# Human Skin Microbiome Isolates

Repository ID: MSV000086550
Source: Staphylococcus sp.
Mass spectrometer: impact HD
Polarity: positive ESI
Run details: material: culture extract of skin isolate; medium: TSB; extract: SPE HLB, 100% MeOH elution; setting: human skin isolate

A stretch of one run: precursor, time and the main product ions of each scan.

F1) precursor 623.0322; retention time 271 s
    289.9294 78
    331.9423 129
    351.9503 88
    393.9628 238
    413.9698 151
    415.9652 150
    455.9818 203
    457.9793 71
    475.9887 242
    477.9851 381
    540.0037 999
    541.0052 92
    558.0150 309
    623.0313 931

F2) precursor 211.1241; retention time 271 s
    70.0261 688
    86.0607 181
    98.0263 708
    111.9964 164
    114.0602 529
    127.0563 110
    130.9734 106
    138.0994 798
    153.0388 164
    154.0471 618
    155.0542 126
    155.1279 286
    183.1268 387
    211.1237 999

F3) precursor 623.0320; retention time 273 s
    289.9291 67
    331.9425 118
    351.9500 88
    393.9627 206
    413.9684 146
    415.9644 138
    455.9828 202
    457.9767 70
    475.9885 216
    477.9839 388
    540.0038 999
    541.0061 94
    558.0144 300
    623.0315 940

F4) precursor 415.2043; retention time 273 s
    91.0191 57
    107.0534 119
    119.0549 999
    120.0576 173
    135.0521 162

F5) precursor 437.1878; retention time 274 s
    303.1074 23
    304.1138 9
    326.1925 5
    375.1922 6
    397.1736 134
    398.1756 35
    399.1731 9
    415.1822 29
    416.1895 6
    435.2651 7
    437.1872 999

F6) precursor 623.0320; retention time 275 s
    289.9305 67
    331.9423 98
    351.9506 80
    393.9630 226
    413.9701 128
    415.9650 139
    455.9819 182
    457.9768 54
    475.9892 201
    477.9846 376
    540.0039 999
    541.0061 98
    558.0147 324
    623.0323 850

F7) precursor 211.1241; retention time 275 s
    70.0260 439
    86.0610 342
    92.9869 75
    98.0266 999
    114.0602 224
    127.0568 83
    130.9724 75
    138.0996 553
    153.0392 97
    154.0480 752
    155.1316 86
    166.0959 79
    183.1257 263
    211.1239 760

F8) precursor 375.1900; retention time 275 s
    154.9904 47
    179.0294 61
    195.0620 35
    211.0587 181
    212.0627 31
    302.1206 61
    319.1246 109
    343.1625 515
    344.1657 139
    345.1622 32
    358.1863 874
    359.1899 264
    360.1870 56
    375.1897 999

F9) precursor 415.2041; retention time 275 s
    107.0533 131
    119.0546 999
    120.0583 161
    133.0364 33
    135.0531 136
    375.1908 44

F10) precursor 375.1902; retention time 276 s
    154.9901 52
    179.0292 100
    195.0623 53
    211.0586 195
    287.0959 39
    302.1209 75
    319.1244 107
    343.1623 718
    344.1655 204
    345.1616 40
    358.1866 999
    359.1896 288
    360.1869 63
    375.1897 969

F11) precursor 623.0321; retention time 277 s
    289.9301 57
    331.9427 110
    351.9500 81
    393.9627 193
    413.9700 122
    415.9664 119
    455.9824 185
    457.9800 52
    475.9897 195
    477.9853 346
    540.0040 999
    541.0067 91
    558.0149 293
    623.0316 891

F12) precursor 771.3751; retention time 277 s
    397.1732 999
    398.1760 252
    399.1737 64
    415.1846 185
    416.1879 43

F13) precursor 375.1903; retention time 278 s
    154.9902 52
    179.0296 94
    195.0627 44
    211.0588 199
    212.0629 39
    302.1208 77
    319.1245 104
    343.1625 685
    344.1661 187
    345.1628 44
    358.1866 999
    359.1897 293
    360.1876 64
    375.1901 968

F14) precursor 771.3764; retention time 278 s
    397.1728 999
    398.1767 271
    399.1738 85
    415.1840 192
    416.1875 44

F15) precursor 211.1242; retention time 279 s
    70.0263 458
    72.0424 113
    86.0610 324
    98.0261 633
    114.0594 353
    130.9714 149
    138.1003 570
    148.9855 86
    153.0405 101
    154.0475 999
    155.0528 149
    155.1281 286
    183.1266 415
    211.1238 785

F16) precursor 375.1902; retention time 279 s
    130.9721 46
    154.9899 63
    179.0288 94
    195.0624 60
    211.0594 201
    302.1212 55
    319.1245 83
    343.1624 669
    344.1656 199
    345.1607 41
    358.1865 999
    359.1893 342
    360.1868 76
    375.1900 864

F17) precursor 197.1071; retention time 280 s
    70.0265 593
    72.0427 155
    91.0204 49
    98.0263 399
    100.0411 59
    111.9948 118
    124.0826 493
    126.0511 56
    141.1099 165
    153.0392 231
    154.0471 999
    169.1095 374
    180.0803 91
    197.1068 308

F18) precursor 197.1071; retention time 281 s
    70.0260 376
    72.0423 227
    98.0258 492
    100.0420 148
    111.9953 70
    124.0817 383
    132.9300 65
    137.0424 95
    141.1127 124
    148.9907 59
    153.0408 129
    154.0474 999
    169.1087 390
    197.1067 415

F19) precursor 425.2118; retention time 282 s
    98.9416 140
    112.9593 138
    130.9724 861
    131.9744 91
    148.9853 549
    166.9989 155
    167.0360 121
    185.0489 292
    213.0449 145
    248.1015 108
    266.1134 999
    267.1162 232
    280.1302 285
    281.1342 100

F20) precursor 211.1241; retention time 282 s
    70.0260 803
    86.0605 388
    98.0254 639
    114.0605 449
    130.9736 175
    138.1000 606
    153.0397 332
    154.0479 999
    155.1273 121
    179.0847 140
    183.1269 594
    194.0951 169
    209.1330 123
    211.1240 950

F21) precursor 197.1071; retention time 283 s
    70.0256 318
    72.0426 308
    98.0260 541
    100.0436 117
    105.0000 115
    119.0178 78
    124.0826 612
    133.0472 74
    141.1108 214
    153.0383 157
    154.0478 999
    155.0497 114
    169.1085 350
    197.1069 469

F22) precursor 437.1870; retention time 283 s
    70.0258 76
    120.0499 69
    129.0730 59
    130.9717 93
    148.9870 61
    183.1255 138
    211.1261 38
    226.1355 52
    229.1368 145
    303.1052 162
    326.1982 71
    397.1725 58
    435.2590 108
    437.1855 999

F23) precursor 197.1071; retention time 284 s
    70.0262 514
    72.0429 197
    91.0195 84
    98.0258 710
    100.0424 133
    105.0004 261
    119.0208 117
    124.0824 390
    137.0421 93
    141.1089 188
    153.0397 289
    154.0477 999
    169.1089 264
    197.1079 395

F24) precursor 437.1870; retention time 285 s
    70.0268 83
    86.0610 103
    110.0385 81
    130.9721 93
    183.1258 67
    211.1259 114
    229.1360 143
    303.1055 184
    304.1105 83
    326.1910 87
    390.0693 57
    408.0843 61
    435.2669 110
    437.1870 999

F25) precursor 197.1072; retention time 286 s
    70.0265 352
    72.0426 159
    91.0204 123
    98.0259 607
    105.0007 236
    119.0188 75
    124.0822 324
    137.0443 118
    141.1112 156
    153.0404 219
    154.0480 999
    155.0535 77
    169.1093 308
    197.1062 336

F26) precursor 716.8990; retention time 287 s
    86.0613 429
    129.0728 233
    176.0141 682
    201.1012 495
    219.0595 290
    226.0994 184
    229.0980 290
    231.0610 261
    247.0577 999
    258.0932 187
    286.1270 452
    318.0993 377
    415.1248 228
    433.1331 431

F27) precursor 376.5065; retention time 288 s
    100.9572 33
    129.0751 37
    130.9720 184
    148.9868 127
    166.9528 52
    166.9973 53
    211.0577 33
    211.1227 49
    223.0297 142
    255.2160 999
    256.2166 113
    358.1848 62
    374.3179 101

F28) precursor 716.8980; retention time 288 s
    86.0605 424
    129.0727 221
    176.0145 999
    201.1027 576
    219.0602 215
    229.0986 261
    231.0597 292
    243.1271 164
    247.0580 912
    258.0942 205
    284.1482 196
    286.1271 421
    318.0994 269
    433.1307 354

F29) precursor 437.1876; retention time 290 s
    129.0758 179
    167.0361 84
    183.1280 114
    185.0483 312
    195.0344 101
    211.1246 104
    212.0630 109
    213.0465 178
    229.1360 109
    280.1293 999
    281.1335 220
    303.1036 121
    435.2671 99
    437.1868 684

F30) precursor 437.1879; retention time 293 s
    70.0258 127
    110.0403 113
    129.0723 124
    136.0472 88
    148.9875 102
    169.1076 72
    183.1263 151
    211.1235 226
    229.1351 141
    280.1294 88
    303.1075 107
    326.1930 73
    435.2662 151
    437.1881 999

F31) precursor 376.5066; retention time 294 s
    130.9730 194
    148.9858 79
    223.0295 107
    255.2153 999
    256.2177 167
    320.2448 82
    358.1835 49
    374.3219 92

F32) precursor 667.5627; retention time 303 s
    70.0259 86
    115.0558 999
    116.0396 252
    116.0571 112
    120.0505 73
    237.2059 81
    333.2806 178
    351.2898 636
    352.2765 260
    369.3023 581
    370.3027 118
    517.2059 61
    665.4485 66
    667.5623 512

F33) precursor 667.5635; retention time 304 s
    70.0255 85
    115.0550 999
    116.0395 204
    133.0673 197
    159.0508 200
    333.2788 204
    351.2896 701
    352.2778 557
    353.2791 173
    369.3005 492
    370.3020 286
    517.1999 266
    518.2075 84
    667.5635 785

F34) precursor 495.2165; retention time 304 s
    105.0013 588
    129.0703 23
    130.9725 23
    154.9913 60
    169.0754 23
    211.0605 190
    303.1022 27
    373.1793 52
    374.1818 40
    383.0831 33
    439.1496 138
    440.1552 51
    478.2170 48
    495.2167 999

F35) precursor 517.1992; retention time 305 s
    129.0737 22
    136.0463 33
    148.9852 29
    171.0572 22
    184.0521 70
    202.0861 28
    245.0982 22
    264.9702 21
    514.3784 24
    515.3027 40
    515.3647 72
    517.1987 999

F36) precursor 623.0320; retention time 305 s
    289.9287 63
    331.9414 136
    351.9499 94
    393.9631 241
    413.9697 151
    415.9656 153
    455.9817 219
    457.9778 79
    475.9892 245
    477.9856 393
    540.0030 999
    541.0052 89
    558.0152 341
    623.0315 907

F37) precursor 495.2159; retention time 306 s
    105.0007 577
    106.0043 103
    154.9881 21
    195.0631 48
    211.0581 162
    212.0616 34
    318.1170 19
    373.1736 39
    374.1785 27
    439.1524 171
    440.1535 46
    478.2102 50
    479.2180 34
    495.2176 999

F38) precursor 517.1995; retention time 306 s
    120.0482 16
    129.0715 16
    184.0498 52
    515.2921 19
    515.3335 35
    515.3702 51
    517.1978 999

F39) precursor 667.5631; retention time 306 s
    70.0276 101
    115.0555 999
    116.0407 90
    133.0690 123
    159.0493 70
    333.2840 174
    351.2920 478
    352.2754 342
    353.2786 77
    369.3016 479
    370.3032 111
    517.2000 267
    518.2018 68
    667.5643 400

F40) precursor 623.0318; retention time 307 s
    289.9303 82
    331.9430 119
    351.9502 79
    393.9618 220
    413.9693 163
    415.9655 137
    455.9818 195
    457.9784 68
    475.9904 218
    477.9846 379
    540.0035 999
    541.0056 98
    558.0153 305
    623.0312 882

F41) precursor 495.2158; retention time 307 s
    105.0012 641
    106.0057 30
    130.9739 27
    148.9861 32
    211.0587 143
    212.0607 39
    318.1142 26
    374.1854 25
    439.1512 150
    440.1521 34
    478.2144 45
    479.2163 43
    493.3169 46
    495.2164 999

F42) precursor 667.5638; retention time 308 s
    70.0267 73
    115.0558 999
    116.0397 104
    133.0681 73
    159.0511 113
    237.2019 59
    333.2808 119
    334.2813 64
    351.2904 488
    352.2751 344
    369.3017 379
    370.3041 128
    517.2026 101
    667.5650 458

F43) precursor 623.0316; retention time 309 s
    289.9299 76
    331.9425 128
    351.9504 88
    393.9622 221
    413.9697 138
    415.9656 139
    455.9819 203
    457.9773 66
    475.9893 239
    477.9843 361
    540.0035 999
    541.0056 100
    558.0145 324
    623.0314 844

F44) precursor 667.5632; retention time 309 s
    70.0259 121
    115.0560 999
    116.0400 170
    133.0685 98
    159.0521 90
    237.2010 77
    333.2789 161
    351.2911 579
    352.2780 274
    353.2817 85
    369.3026 407
    370.3064 118
    387.3151 79
    667.5628 480

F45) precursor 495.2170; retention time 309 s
    105.0006 371
    130.9722 125
    132.0502 54
    155.0522 44
    171.0355 47
    199.1222 46
    211.0605 85
    219.0913 54
    327.2755 46
    439.1519 121
    441.1451 47
    478.2148 63
    493.3109 999
    495.2151 583

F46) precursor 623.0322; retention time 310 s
    289.9299 69
    331.9428 112
    351.9496 96
    393.9626 220
    413.9691 162
    415.9657 125
    455.9823 203
    457.9784 62
    475.9888 211
    477.9853 381
    540.0038 999
    541.0051 92
    558.0158 318
    623.0311 862

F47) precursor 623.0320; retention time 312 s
    289.9300 80
    331.9429 122
    351.9505 88
    393.9627 225
    413.9691 129
    415.9650 139
    455.9829 189
    457.9783 71
    475.9903 214
    477.9845 390
    540.0037 999
    541.0067 94
    558.0148 325
    623.0319 902

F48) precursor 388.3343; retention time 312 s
    81.0336 34
    88.0388 67
    114.0605 90
    115.0058 59
    115.0613 30
    130.9716 35
    132.0732 785
    133.0757 59
    148.9845 56
    150.0842 44
    283.2492 999
    284.2535 221
    388.3348 222

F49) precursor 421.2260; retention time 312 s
    98.9407 111
    112.9595 305
    130.9728 897
    146.9546 587
    148.9857 557
    166.9983 155
    203.0226 141
    204.9523 127
    211.1217 162
    221.0350 231
    321.1324 585
    419.1718 643
    419.2787 126
    421.2263 999

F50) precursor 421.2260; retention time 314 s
    130.9719 858
    146.9565 465
    148.9859 999
    166.9995 332
    203.0237 143
    211.1235 162
    221.0360 332
    289.9255 128
    321.1311 678
    322.1390 152
    373.9580 127
    413.9676 152
    419.1758 557
    421.2248 693

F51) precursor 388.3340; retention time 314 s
    97.0385 56
    130.9724 76
    132.0731 946
    148.9856 161
    156.0535 54
    191.0008 53
    283.2506 999
    284.2526 300
    388.3337 251

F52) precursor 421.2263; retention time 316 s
    98.9441 109
    100.9550 104
    112.9590 235
    130.9728 999
    146.9531 110
    148.9855 434
    166.9975 264
    211.1240 128
    267.9254 106
    321.1310 146
    362.2575 231
    373.9539 99
    393.9586 126
    421.2201 190

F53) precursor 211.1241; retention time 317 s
    70.0261 536
    72.0067 109
    86.0613 228
    98.0262 670
    114.0596 348
    127.0558 75
    138.0988 640
    153.0386 116
    154.0475 999
    155.1266 75
    166.0963 85
    167.1330 77
    183.1266 409
    211.1237 649

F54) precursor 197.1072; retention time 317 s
    70.0267 465
    72.0427 131
    98.0261 477
    100.0439 80
    111.9960 127
    124.0822 387
    141.1100 160
    151.0602 46
    153.0406 125
    154.0479 999
    155.0522 95
    169.1084 344
    197.1070 428

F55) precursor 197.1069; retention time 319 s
    70.0262 405
    72.0415 47
    98.0262 534
    124.0827 293
    125.0864 56
    135.0643 46
    141.1106 87
    153.0406 98
    154.0475 999
    169.1098 310
    180.0792 64
    197.1060 262

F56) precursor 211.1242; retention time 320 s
    70.0263 458
    72.0057 156
    86.0611 205
    98.0258 656
    114.0604 311
    138.1012 424
    139.1020 78
    140.1129 94
    153.0398 137
    154.0476 593
    166.0962 127
    167.1266 85
    183.1263 286
    211.1231 999

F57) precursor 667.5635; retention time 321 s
    70.0263 125
    115.0554 999
    116.0398 167
    116.0585 104
    133.0684 101
    159.0493 87
    237.2026 63
    333.2787 160
    351.2901 591
    352.2805 355
    353.2798 94
    369.3017 446
    370.3055 104
    667.5613 447

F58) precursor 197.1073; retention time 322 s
    70.0264 390
    72.0428 135
    98.0264 484
    100.0431 85
    109.0541 76
    124.0832 469
    141.1109 139
    152.0789 69
    153.0388 97
    154.0476 999
    169.1088 329
    180.0814 42
    197.1078 246

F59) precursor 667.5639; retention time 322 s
    115.0556 999
    116.0399 166
    116.0584 53
    133.0693 69
    159.0516 90
    254.2305 53
    333.2785 162
    351.2910 633
    352.2794 302
    353.2763 79
    369.3018 480
    370.3025 121
    387.3133 68
    667.5641 425

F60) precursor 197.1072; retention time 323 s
    70.0267 328
    72.0421 229
    91.0202 57
    98.0265 486
    122.0549 67
    124.0813 380
    125.0833 61
    126.0513 59
    141.1115 135
    153.0408 122
    154.0483 999
    155.0536 86
    169.1095 275
    197.1068 445

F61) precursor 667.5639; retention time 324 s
    70.0261 61
    115.0555 999
    116.0396 129
    116.0591 67
    133.0683 106
    159.0501 83
    237.2035 85
    333.2811 112
    351.2909 543
    352.2775 342
    353.2806 88
    369.3026 450
    370.3033 105
    667.5637 501

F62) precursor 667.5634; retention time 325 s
    70.0260 80
    115.0558 999
    116.0407 161
    116.0593 52
    133.0685 88
    159.0518 84
    237.2047 63
    333.2792 144
    351.2912 517
    352.2779 298
    353.2785 78
    369.3019 329
    370.3057 102
    667.5608 402

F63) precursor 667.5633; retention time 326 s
    70.0272 98
    115.0554 999
    116.0396 182
    116.0586 101
    133.0682 76
    237.2045 96
    333.2796 155
    351.2904 621
    352.2784 397
    353.2793 127
    369.3029 423
    370.3092 96
    387.3133 73
    667.5641 463

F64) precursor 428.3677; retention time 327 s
    97.0687 58
    120.0510 60
    129.0742 36
    130.9740 55
    155.0574 41
    171.0359 34
    181.0714 53
    215.1190 31
    309.2663 999
    310.2685 287
    311.2718 75
    428.3680 124

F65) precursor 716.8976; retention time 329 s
    86.0612 436
    129.0734 142
    176.0146 723
    187.1215 200
    194.9825 179
    201.1036 278
    219.0628 236
    229.1028 187
    231.0606 385
    247.0586 999
    286.1257 151
    300.1435 159
    318.0998 225
    433.1315 406

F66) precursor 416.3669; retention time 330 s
    283.2473 240
    284.2520 68
    297.2654 999
    298.2685 228
    299.2758 38
    416.3673 72

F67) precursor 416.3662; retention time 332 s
    119.0541 44
    283.2495 686
    284.2529 129
    297.2651 999
    298.2692 289
    416.3637 123

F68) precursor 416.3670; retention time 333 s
    95.0494 31
    283.2502 956
    284.2517 313
    297.2662 999
    298.2677 258
    416.3685 59

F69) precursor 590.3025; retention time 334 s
    311.2834 999
    312.2856 195
    510.3380 74
    547.2835 41
    587.4023 33

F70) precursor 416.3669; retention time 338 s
    70.0264 39
    88.0393 31
    114.0595 122
    132.0729 870
    133.0768 61
    150.0860 74
    283.2479 60
    311.2814 999
    312.2866 254
    313.2940 33
    416.3651 197

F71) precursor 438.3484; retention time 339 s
    132.0742 720
    133.0757 77
    183.1292 75
    211.1217 83
    229.1363 91
    283.2541 49
    326.1953 45
    395.1557 332
    396.1616 74
    438.3498 999

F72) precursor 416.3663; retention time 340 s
    70.0274 70
    88.0397 42
    95.0522 34
    114.0596 62
    132.0732 975
    133.0768 100
    150.0856 91
    283.2495 77
    311.2821 999
    312.2863 250
    313.2928 35
    416.3661 184

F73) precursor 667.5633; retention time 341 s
    70.0262 82
    115.0554 999
    116.0399 176
    133.0680 73
    159.0513 83
    237.2033 75
    333.2791 155
    351.2905 608
    352.2778 304
    353.2799 82
    369.3021 431
    370.3042 114
    387.3137 73
    667.5631 466

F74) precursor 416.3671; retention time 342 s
    88.0396 45
    95.0505 38
    114.0606 88
    132.0734 644
    133.0769 41
    150.0870 65
    251.0316 102
    283.2457 31
    297.2628 40
    307.0963 40
    311.2823 999
    312.2861 293
    416.3658 252

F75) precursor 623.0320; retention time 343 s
    289.9296 68
    331.9424 112
    351.9498 97
    393.9633 239
    413.9710 150
    415.9661 145
    455.9819 210
    457.9793 63
    475.9894 220
    477.9848 387
    540.0037 999
    541.0071 104
    558.0149 313
    623.0322 863

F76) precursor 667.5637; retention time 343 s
    70.0263 61
    115.0553 999
    116.0393 148
    133.0692 74
    159.0520 82
    237.2025 80
    333.2786 134
    351.2905 539
    352.2787 337
    353.2794 70
    369.3019 441
    370.3052 126
    387.3130 64
    667.5626 457

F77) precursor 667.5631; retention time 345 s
    70.0266 85
    115.0554 999
    116.0396 211
    133.0685 85
    159.0510 100
    237.2030 83
    333.2791 128
    351.2899 561
    352.2774 340
    353.2804 69
    369.3023 448
    370.3042 118
    387.3127 69
    667.5623 465

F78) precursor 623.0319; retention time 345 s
    289.9302 55
    331.9420 111
    351.9493 70
    393.9626 197
    413.9702 131
    415.9655 139
    455.9824 167
    457.9784 66
    475.9885 197
    477.9855 367
    540.0038 999
    541.0064 101
    558.0153 304
    623.0313 926

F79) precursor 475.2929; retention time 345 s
    147.0921 37
    229.1365 36
    251.0307 999
    252.0332 112
    307.0977 798
    308.1028 191
    363.1610 630
    364.1665 168

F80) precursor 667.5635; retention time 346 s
    70.0262 68
    115.0555 999
    116.0396 162
    133.0683 84
    159.0508 92
    237.2036 88
    333.2792 142
    351.2908 555
    352.2777 353
    353.2811 84
    369.3022 416
    370.3051 108
    387.3147 62
    667.5627 484

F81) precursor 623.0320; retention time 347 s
    289.9297 77
    331.9431 116
    351.9504 88
    393.9632 200
    413.9701 136
    415.9657 142
    455.9821 196
    457.9789 54
    475.9898 233
    477.9842 354
    540.0037 999
    541.0053 108
    558.0137 313
    623.0313 956

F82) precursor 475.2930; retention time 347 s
    105.0004 145
    251.0301 999
    252.0338 77
    299.0453 48
    307.0971 750
    308.0977 158
    363.1620 676
    364.1644 229
    473.3437 50

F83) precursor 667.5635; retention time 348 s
    70.0260 111
    115.0554 999
    116.0398 181
    116.0580 67
    133.0688 81
    159.0508 76
    333.2791 163
    351.2906 580
    352.2788 346
    353.2783 76
    369.3028 456
    370.3058 110
    387.3139 68
    667.5630 506

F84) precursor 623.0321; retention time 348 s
    289.9297 59
    331.9424 129
    351.9505 84
    393.9621 220
    413.9699 145
    415.9665 133
    455.9818 194
    457.9780 74
    475.9897 225
    477.9851 361
    540.0040 999
    541.0053 87
    558.0155 333
    623.0320 939

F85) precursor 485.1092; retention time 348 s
    165.0643 89
    485.1079 999

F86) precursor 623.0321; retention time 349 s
    289.9292 81
    331.9425 147
    351.9490 97
    393.9631 230
    413.9695 154
    415.9657 139
    455.9825 199
    457.9787 67
    475.9888 226
    477.9847 369
    540.0042 999
    541.0069 100
    558.0153 315
    623.0323 852

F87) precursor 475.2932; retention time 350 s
    174.9901 43
    251.0301 999
    252.0320 110
    307.0965 909
    308.0996 206
    363.1625 650
    364.1661 158
    365.1689 31
    419.2279 42

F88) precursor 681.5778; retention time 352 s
    115.0554 999
    116.0401 118
    116.0593 60
    211.1230 70
    349.2753 120
    350.2768 59
    351.2910 310
    352.2750 221
    353.2774 66
    367.2858 124
    369.3057 290
    370.3082 86
    679.5624 281
    681.5752 364

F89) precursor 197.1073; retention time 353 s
    70.0266 347
    72.0422 150
    98.0266 579
    100.0417 127
    124.0826 327
    137.0405 54
    137.0776 65
    141.1106 104
    153.0413 90
    154.0480 999
    169.1107 311
    180.0770 61
    197.1074 404

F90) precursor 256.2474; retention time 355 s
    88.0392 97
    102.0583 109
    116.0744 105
    130.9716 54
    158.1271 52
    183.0344 44
    186.1628 57
    195.0970 48
    256.2461 999

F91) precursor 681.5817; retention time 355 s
    115.0554 999
    116.0400 202
    159.0526 111
    333.2810 165
    349.2759 210
    350.2575 117
    351.2914 421
    352.2776 233
    353.2586 311
    369.3017 403
    370.3035 114
    678.4858 291
    679.5602 114
    681.5793 460
